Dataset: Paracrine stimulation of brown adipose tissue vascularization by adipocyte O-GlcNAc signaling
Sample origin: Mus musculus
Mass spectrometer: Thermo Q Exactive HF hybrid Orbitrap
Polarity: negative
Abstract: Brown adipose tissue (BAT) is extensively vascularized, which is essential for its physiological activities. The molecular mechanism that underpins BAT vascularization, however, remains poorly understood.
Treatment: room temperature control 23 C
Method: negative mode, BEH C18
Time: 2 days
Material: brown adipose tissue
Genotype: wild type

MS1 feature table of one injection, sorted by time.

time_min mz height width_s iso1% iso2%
13.96 130.0874 8.3e4 6 - -
13.97 145.0507 1.3e4 3 - -
14.00 88.9880 8.9e4 3 - -
14.00 101.0244 8.3e4 10 - -
14.00 111.0200 2.7e4 95 - -
14.01 146.9661 2.6e5 15 - -
14.02 158.9786 6.3e4 6 - -
14.03 130.0874 8.4e4 12 - -
14.03 112.9857 8.1e4 7 - -
14.03 145.0507 1.5e4 5 - -
14.05 75.0087 2.6e5 4 - -
14.08 146.9614 7.2e4 5 - -
14.10 122.0248 1.0e5 18 - -
14.10 158.9786 6.3e4 14 - -
14.10 164.9273 2.7e4 77 - -
14.11 101.0244 9.1e4 7 - -
14.11 145.0507 1.4e4 10 - -
14.14 96.9696 3.5e4 39 - -
14.16 75.0087 2.6e5 4 - -
14.16 130.9923 8.2e4 13 - -
14.18 112.9857 8.3e4 14 - -
14.20 75.0087 2.7e5 4 - -
14.20 130.0874 8.2e4 3 - -
14.21 146.9614 7.5e4 8 - -
14.21 179.0561 1.3e4 7 - -
14.25 146.9614 7.8e4 4 - -
14.27 101.0244 8.1e4 9 - -
14.28 179.0561 1.3e4 4 - -
14.29 88.9880 9.7e4 5 - -
14.31 130.0874 8.1e4 7 - -
14.32 208.9364 2.4e4 45 - -
14.33 145.0507 1.3e4 3 - -
14.35 146.9614 7.3e4 3 3 -
14.37 145.0507 1.3e4 2 - -
14.39 75.0087 3.0e5 8 - -
14.39 146.9614 8.2e4 4 - -
14.41 145.0506 1.4e4 2 - -
14.41 122.0248 9.8e4 7 - -
14.41 130.0874 8.1e4 5 - -
14.42 124.0404 5.6e4 38 - -
14.52 145.0507 1.2e4 7 - -
14.53 88.9880 1.3e5 19 - -
14.53 101.0244 8.5e4 14 - -
14.53 146.9614 7.6e4 4 - -
14.54 112.9857 7.1e4 8 - -
14.55 122.0248 9.8e4 6 - -
14.56 179.0561 1.3e4 13 - -
14.57 130.0874 8.0e4 11 - -
14.57 130.9923 7.9e4 19 - -
14.63 146.9614 7.1e4 6 4 -
14.65 122.0248 1.0e5 9 - -
14.66 130.0874 7.8e4 7 - -
14.66 145.0507 1.6e4 9 - -
14.68 101.0244 8.2e4 6 - -
14.71 112.9857 6.6e4 3 - -
14.73 146.9614 7.4e4 3 - -
14.73 130.9923 8.2e4 15 - -
14.76 145.0506 1.4e4 2 - -
14.77 146.9614 7.2e4 2 - -
14.79 122.0248 1.1e5 3 - -
14.79 124.0404 5.5e4 15 - -
14.79 179.0561 1.3e4 9 - -
14.80 101.0244 8.4e4 8 - -
14.80 146.9614 7.6e4 3 - -
14.80 119.9470 3.8e4 62 - -
14.81 75.0087 2.9e5 3 - -
14.81 145.0507 1.4e4 3 - -
14.83 130.0874 7.7e4 13 - -
14.84 122.0248 1.0e5 8 - -
14.85 112.9857 7.1e4 6 - -
14.91 146.9614 7.3e4 5 - -
14.97 146.9614 7.0e4 4 - -
